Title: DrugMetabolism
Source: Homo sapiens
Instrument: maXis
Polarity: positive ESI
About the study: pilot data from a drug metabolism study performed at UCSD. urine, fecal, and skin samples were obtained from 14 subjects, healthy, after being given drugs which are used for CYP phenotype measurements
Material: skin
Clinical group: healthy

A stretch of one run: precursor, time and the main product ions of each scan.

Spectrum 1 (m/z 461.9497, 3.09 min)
strong (>30%): 89.054 102.063 133.082 155.097 177.110
medium (5-30%): 80.048 90.058 107.043 124.077 131.064 146.090 157.082 168.104 173.058 197.055 199.126 211.075 221.135 232.125 233.080 265.163 281.151 282.159 283.165 307.168 349.181 373.185 381.195

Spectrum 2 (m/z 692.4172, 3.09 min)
strong (>30%): 89.054 133.083 177.109
medium (5-30%): 90.056 102.064 131.068 137.057 146.088 164.103 166.086 193.080 199.122 221.141 231.122 243.150 265.166 349.166 351.179 367.207 379.175 382.193 391.207 407.208 441.264 478.305 689.376 689.902 690.413

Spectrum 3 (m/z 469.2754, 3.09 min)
strong (>30%): 89.053 133.083 177.110 467.259
medium (5-30%): 80.049 87.040 102.064 124.077 127.071 144.072 146.092 155.097 166.088 168.103 188.100 199.123 207.099 221.137 254.144 265.136 283.164 309.168 333.198 349.200 351.167 437.238 449.247 466.252

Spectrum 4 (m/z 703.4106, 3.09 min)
strong (>30%): 133.082 166.088 177.110 210.114 232.129 303.087 365.135 391.205 700.370
medium (5-30%): 89.054 137.056 188.105 221.134 223.128 239.132 239.165 254.136 255.144 276.156 298.168 389.188 391.175 421.205 581.340 611.332 700.869 700.941 703.402

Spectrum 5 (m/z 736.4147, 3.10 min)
strong (>30%): 736.415
medium (5-30%): 89.055 133.083 177.111 733.936 734.438
weak (<5%): 107.046 113.057 124.076 134.085 155.095 166.088 175.098 188.099 191.077 199.124 210.113 212.130 221.139 232.126 243.155 265.163 283.151 309.182 407.207 482.212 725.927 733.399

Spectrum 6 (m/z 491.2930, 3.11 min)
strong (>30%): 89.055 124.077 133.082 155.096 177.110
medium (5-30%): 80.049 87.040 102.061 131.070 134.085 144.074 146.091 168.104 188.101 199.125 221.138
weak (<5%): 111.068 117.085 164.105 166.082 186.115 190.119 232.129 243.149 265.162 267.161 279.156 283.175

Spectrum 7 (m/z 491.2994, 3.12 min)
strong (>30%): 89.055 102.062 124.077 133.083 155.095 177.110
medium (5-30%): 80.049 87.039 131.067 144.073 146.091 166.087 168.104 175.093 190.117 199.123 221.138 267.155 279.160
weak (<5%): 90.058 120.073 164.097 188.101 222.140 233.072 249.150 265.170 489.246

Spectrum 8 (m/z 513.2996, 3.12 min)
strong (>30%): 89.054 102.063 133.082 144.075 166.088 177.109 188.101 511.274
medium (5-30%): 80.048 87.039 111.067 124.077 134.082 146.091 155.096 168.109 190.119 199.123 210.114 221.139 232.130 243.153 254.140 257.819 265.162 393.213 510.275 511.612

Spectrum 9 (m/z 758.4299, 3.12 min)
strong (>30%): 758.427
medium (5-30%): 89.054 133.082 177.109 221.139 243.151 755.948 756.449
weak (<5%): 81.026 131.066 146.086 166.088 167.084 188.103 190.120 244.147 283.175 298.174 309.192 337.101 349.201 391.201 400.201 407.216 617.367 747.440 747.933 755.416

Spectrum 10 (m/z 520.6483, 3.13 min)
strong (>30%): 89.054 124.077 133.082 155.096 177.110
medium (5-30%): 80.048 87.039 102.063 134.086 144.073 146.091 164.101 166.088 168.105 175.092 178.113 188.100 199.124 210.115 221.137 243.149 265.162
weak (<5%): 90.058 111.069 131.065 190.117 232.128 254.142

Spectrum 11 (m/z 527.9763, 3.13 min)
strong (>30%): 89.054 133.082 144.074 166.088 177.109 188.102 525.954
medium (5-30%): 80.048 87.038 102.063 124.077 134.085 146.091 155.097 168.105 178.113 199.122 210.114 221.138 232.128 243.150 254.144 265.160 309.188 437.233 481.258 525.295 526.283

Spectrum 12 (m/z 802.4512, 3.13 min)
strong (>30%): 802.452
medium (5-30%): 799.970 800.473
weak (<5%): 87.037 89.053 133.082 144.070 155.097 166.089 167.069 177.110 188.102 219.124 265.159 276.159 337.104 337.124 391.208 407.211 433.217 437.255 451.258 791.456 791.960 792.462 798.499 799.378 799.450

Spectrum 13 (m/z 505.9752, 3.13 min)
strong (>30%): 89.054 102.063 124.077 133.082 155.097 177.109
medium (5-30%): 80.049 87.035 111.068 131.069 134.086 144.068 146.093 166.088 168.107 178.114 188.102 199.123 210.118 221.138 245.134
weak (<5%): 90.057 175.093 232.125 254.142 265.161 503.225 503.297

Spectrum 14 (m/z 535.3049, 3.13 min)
strong (>30%): 89.054 133.082 155.096 177.110
medium (5-30%): 80.049 102.064 124.077 144.074 146.091 166.088 168.105 178.113 188.101 199.124 210.114 221.136 232.128 243.152 254.143
weak (<5%): 87.039 111.069 131.067 134.085 164.102 175.084 190.118 235.790 265.161

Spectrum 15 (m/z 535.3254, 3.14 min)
strong (>30%): 89.054 124.077 133.083 155.096 177.110
medium (5-30%): 80.048 87.039 102.063 134.086 144.074 146.092 164.102 166.088 168.105 188.101 199.123 210.115 221.137 243.150 265.165
weak (<5%): 111.069 117.085 131.067 175.092 190.118 232.127 254.142 309.192

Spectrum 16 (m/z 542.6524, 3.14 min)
strong (>30%): 89.054 124.076 133.083 144.074 166.087 177.110 188.101 221.137 540.627
medium (5-30%): 80.048 87.038 102.063 131.067 146.091 155.096 164.102 168.105 175.088 199.125 210.114 232.127 243.144 254.142 265.169 309.191 437.233 525.282 540.958

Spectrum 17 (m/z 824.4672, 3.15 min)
strong (>30%): 824.465
medium (5-30%): 133.081 177.111 821.985 822.489
weak (<5%): 89.054 131.069 144.074 166.085 188.098 207.062 210.112 221.138 232.129 243.156 265.162 287.145 304.176 309.188 437.251 451.234 453.280 465.249 479.284 813.476 813.969 814.466 821.453

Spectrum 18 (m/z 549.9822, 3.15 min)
strong (>30%): 89.054 124.077 133.083 155.096 177.110
medium (5-30%): 80.049 87.038 102.063 111.069 131.066 144.073 146.091 166.088 168.106 175.093 188.102 190.118 199.123 210.114 221.138 232.128 243.151 254.141 265.161 337.103
weak (<5%): 117.087 134.085 283.174

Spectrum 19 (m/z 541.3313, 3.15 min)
strong (>30%): 89.054 124.076 133.082 166.088 177.111 188.101 221.137
medium (5-30%): 80.049 87.040 102.063 144.074 146.090 155.097 168.104 175.089 199.121 210.117 232.131 243.150 254.141 276.156 309.189 393.206 437.237 538.308 538.347 539.285 539.308

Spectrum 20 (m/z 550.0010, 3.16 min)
strong (>30%): 89.054 133.082 155.096 177.110 221.137
medium (5-30%): 80.049 87.037 102.063 117.086 124.077 134.086 144.074 146.092 166.089 168.105 175.092 188.102 199.123 243.151 265.163 337.104
weak (<5%): 90.058 111.068 131.066 164.103 178.111 190.118 210.114

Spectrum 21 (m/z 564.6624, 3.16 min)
strong (>30%): 89.054 124.076 133.082 155.097 177.110 221.138
medium (5-30%): 80.049 87.038 102.063 134.085 144.073 146.091 166.087 168.104 175.093 188.101 190.117 199.124 210.114 232.128 243.151 254.143 265.164 337.106
weak (<5%): 111.068 131.065 235.795 309.191

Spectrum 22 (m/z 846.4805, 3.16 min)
strong (>30%): 846.479
medium (5-30%): 133.084 177.111 843.471 843.995 844.504
weak (<5%): 87.039 89.055 131.067 166.090 167.104 178.114 210.114 221.134 243.147 289.164 309.188 323.189 369.147 385.222 393.217 440.268 483.275 703.685 740.352 757.324 815.218 835.982

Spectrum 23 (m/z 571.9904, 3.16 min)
strong (>30%): 89.054 133.082 166.088 177.111 188.101 571.982
medium (5-30%): 80.049 87.039 102.063 124.077 144.073 146.091 155.096 168.105 199.124 210.115 221.137 232.129 243.147 254.142 257.814 265.164 287.171 569.977 570.315
weak (<5%): 276.154 365.138 393.209

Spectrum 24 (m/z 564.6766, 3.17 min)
strong (>30%): 89.054 124.077 133.083 155.096 177.110 221.136
medium (5-30%): 80.048 87.039 102.063 131.068 134.086 144.074 146.091 166.088 168.104 178.113 188.101 190.117 199.122 210.111 232.129 243.152 254.142 265.161 337.104
weak (<5%): 164.102 235.793 283.175

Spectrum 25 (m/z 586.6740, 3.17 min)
strong (>30%): 89.054 133.082 144.075 166.088 177.110 188.101 221.137 584.651
medium (5-30%): 80.049 87.038 102.063 117.086 124.078 134.084 146.091 155.097 168.105 175.096 199.124 210.113 232.128 243.148 254.142 265.164 276.155 287.171 569.311 584.992

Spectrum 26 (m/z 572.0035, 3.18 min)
strong (>30%): 89.054 124.077 133.082 144.074 166.089 177.110 188.101 210.114 221.137 569.980 570.312
medium (5-30%): 87.038 102.063 131.067 146.091 155.096 168.103 193.106 199.123 232.128 243.143 254.142 265.164 298.167 309.190 342.194 365.131 569.314

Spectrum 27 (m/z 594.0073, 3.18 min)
strong (>30%): 89.054 133.082 155.096 177.109
medium (5-30%): 80.048 87.038 102.063 124.077 131.068 134.086 144.074 146.090 166.088 168.104 188.101 199.124 210.116 221.138 232.130 235.790 243.152 254.142 265.162 276.156 309.193
weak (<5%): 178.115 190.119 298.170

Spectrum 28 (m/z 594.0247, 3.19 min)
strong (>30%): 89.054 133.082 155.096 177.110 199.124 221.137
medium (5-30%): 80.049 87.038 90.058 102.062 117.086 124.077 131.067 144.074 146.091 164.102 166.087 168.105 175.094 188.101 190.118 210.113 232.127 243.150 265.162
weak (<5%): 134.086 254.141 309.192

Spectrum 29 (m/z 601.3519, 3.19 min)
strong (>30%): 89.054 133.082 166.088 177.110 188.100 221.136 599.328 599.662
medium (5-30%): 80.048 87.038 102.062 117.087 124.076 144.073 146.090 155.096 178.114 199.123 210.115 232.129 243.151 254.142 257.815 265.161 276.154 287.170 298.173 481.260

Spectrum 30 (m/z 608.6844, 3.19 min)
strong (>30%): 89.054 133.082 155.096 177.110 221.137
medium (5-30%): 80.048 87.038 102.062 117.088 124.076 131.068 134.086 144.073 145.046 146.090 163.057 166.087 168.104 175.093 188.101 190.118 199.124 210.116 232.129 243.150 254.141 265.162 349.179

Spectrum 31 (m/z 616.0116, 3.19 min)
strong (>30%): 89.054 133.082 166.087 177.110 616.009
medium (5-30%): 102.063 124.077 144.073 146.090 155.095 168.105 175.094 188.102 190.120 199.125 210.115 221.138 232.128 243.150 254.142 257.818 265.165 276.155 614.001 614.340
weak (<5%): 80.048 87.039 608.676

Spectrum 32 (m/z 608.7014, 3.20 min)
strong (>30%): 89.054 133.082 155.096 177.110 199.123 221.137
medium (5-30%): 80.049 87.038 102.062 117.087 124.077 131.066 134.085 144.073 145.046 146.089 166.087 168.104 188.102 190.119 210.115 232.127 243.150 254.139 265.163 309.192
weak (<5%): 163.057 175.094

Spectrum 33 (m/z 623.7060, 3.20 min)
strong (>30%): 622.028
medium (5-30%): 89.054 133.082 177.110 221.137
weak (<5%): 102.063 124.077 144.074 146.091 155.096 166.088 199.124 243.151 540.003

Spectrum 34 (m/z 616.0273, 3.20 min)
strong (>30%): 89.054 133.082 144.075 166.088 177.110 188.103 221.138 614.004 614.338
medium (5-30%): 87.039 102.063 117.087 124.076 131.064 146.090 155.097 168.106 190.120 199.123 210.115 232.128 243.146 254.141 265.165 276.155 298.169 349.176 613.349

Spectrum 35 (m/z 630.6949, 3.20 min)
strong (>30%): 89.054 133.082 144.075 166.087 177.109 188.102 210.115 221.136 628.679 629.021
medium (5-30%): 80.048 87.039 102.063 124.075 131.065 134.084 146.090 155.096 168.104 199.124 232.127 243.150 254.142 265.161 276.154 287.173 623.361 623.691

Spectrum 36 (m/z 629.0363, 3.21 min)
strong (>30%): 89.054 133.083 144.074 166.089 177.109 188.101 210.115 221.138
medium (5-30%): 80.049 87.039 102.063 124.077 146.091 155.096 168.104 190.119 199.125 209.079 232.128 243.147 254.136 257.816 265.161 298.168 613.347 623.688 627.312 627.352

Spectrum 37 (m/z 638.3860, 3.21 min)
strong (>30%): 89.054 133.082 155.097 177.109 221.136
medium (5-30%): 80.049 87.039 102.063 117.088 124.076 131.065 134.086 144.074 146.090 166.087 168.104 175.088 188.101 199.124 210.115 219.118 232.129 243.150 254.139 265.163 276.156 309.185
weak (<5%): 178.112

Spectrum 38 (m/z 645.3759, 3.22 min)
strong (>30%): 89.054 133.082 144.074 166.088 177.110 188.102 210.115 221.136 643.355 643.695
medium (5-30%): 80.048 87.039 102.063 117.086 124.077 146.090 155.097 168.106 190.118 199.124 232.129 243.149 254.143 265.165 276.151 283.174 287.169 298.168

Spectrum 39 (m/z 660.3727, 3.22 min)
strong (>30%): 89.054 133.082 177.110 658.376 660.368
medium (5-30%): 87.040 124.078 144.074 146.091 155.098 166.088 175.092 178.112 181.046 188.102 199.123 210.113 221.137 232.127 243.149 254.140 265.162 652.714 653.049 658.026 658.707
weak (<5%): 102.063 287.169

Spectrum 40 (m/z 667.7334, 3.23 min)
strong (>30%): 89.054 133.083 155.097 177.110 199.123 221.137
medium (5-30%): 80.048 87.040 102.063 117.086 124.078 131.067 134.087 144.074 146.092 166.087 168.103 175.096 178.112 188.101 190.118 210.115 232.130 243.151 254.141 265.166 276.153 665.700

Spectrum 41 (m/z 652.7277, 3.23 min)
strong (>30%): 89.054 133.082 155.096 177.109 199.121 221.138 337.104
medium (5-30%): 80.048 102.062 124.076 131.067 134.086 144.073 146.090 166.088 168.103 175.087 188.102 210.115 232.129 243.151 254.142 265.159 276.158 309.190 335.184 338.110 595.333

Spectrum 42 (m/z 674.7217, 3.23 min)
strong (>30%): 89.054 133.083 166.086 177.111 221.137 673.036
medium (5-30%): 80.047 124.076 144.073 146.091 155.094 168.103 178.112 188.102 199.124 210.116 232.127 243.149 254.145 265.164 272.827 276.155 301.845 310.198 351.215 353.190 365.129 672.708

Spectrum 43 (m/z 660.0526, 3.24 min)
strong (>30%): 89.055 133.083 155.097 166.088 168.100 177.111 188.102 199.125 210.114 265.165 658.039 658.365
medium (5-30%): 87.038 102.064 144.073 146.091 175.093 221.141 232.125 243.149 254.142 276.157 287.164 301.844 335.174 349.180 351.207 353.219

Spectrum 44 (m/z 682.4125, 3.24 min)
strong (>30%): 89.055 133.082 177.111 199.124 221.137
medium (5-30%): 87.038 102.063 124.077 131.068 134.087 144.074 146.090 155.096 161.113 166.087 168.104 175.093 188.100 190.119 210.115 232.125 243.150 254.144 265.163 337.103 351.209 365.136 680.378

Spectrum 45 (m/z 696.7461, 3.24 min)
strong (>30%): 89.054 133.082 177.110 199.123 221.136
medium (5-30%): 102.063 117.088 124.075 131.065 134.085 144.074 146.091 155.097 166.088 175.093 188.100 190.116 210.113 219.123 232.130 243.151 254.140 265.165 298.176 351.210 693.383 694.729 695.066

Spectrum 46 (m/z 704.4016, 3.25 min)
strong (>30%): 89.055 133.081 177.109 188.100 702.403 702.734 704.397
medium (5-30%): 124.075 134.086 144.073 166.086 190.114 199.119 210.113 221.137 232.125 243.148 254.143 265.164 276.156 302.167 309.185 335.183 351.213 379.202 391.214 696.720 702.055

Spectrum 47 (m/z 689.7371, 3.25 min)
strong (>30%): 89.054 133.082 146.091 166.089 177.110 232.124 687.385 687.720 688.063
medium (5-30%): 80.049 102.061 124.077 131.070 144.075 188.102 190.120 199.125 210.115 221.136 228.801 254.145 265.161 276.156 298.171 351.210 379.203 391.208 657.369

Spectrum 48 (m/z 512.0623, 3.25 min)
strong (>30%): 80.049 89.054 102.063 124.077 133.083 146.088 155.096 177.109
medium (5-30%): 87.038 131.063 134.085 144.074 166.088 168.104 175.093 178.114 188.100 199.126 210.114 221.138 509.235 509.274 509.310 510.296
weak (<5%): 139.073 164.098 177.083 190.117

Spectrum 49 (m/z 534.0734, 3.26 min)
strong (>30%): 89.054 102.063 124.076 133.082 146.090 155.097 177.110
medium (5-30%): 80.049 87.039 131.065 134.086 144.072 166.087 168.106 175.081 188.100 199.124 210.112 221.135 232.128 243.151 254.138 532.289 532.545
weak (<5%): 190.117 265.167 309.170 531.290

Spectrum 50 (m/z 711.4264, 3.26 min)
strong (>30%): 89.054 124.077 133.082 177.109
medium (5-30%): 87.039 102.061 144.072 146.090 155.094 166.088 168.105 175.087 188.103 199.129 210.112 220.139 221.132 232.131 243.156 254.139 265.164 292.843 338.856 351.216 395.206 399.235 413.214 709.370

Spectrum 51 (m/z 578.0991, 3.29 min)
strong (>30%): 89.054 102.063 133.084 177.110 188.101 221.136
medium (5-30%): 80.048 124.077 131.067 144.075 146.090 155.097 166.088 168.107 178.115 190.121 199.125 210.114 232.132 254.139 276.160 335.183 337.106 337.167 365.140 575.321 576.312 576.573
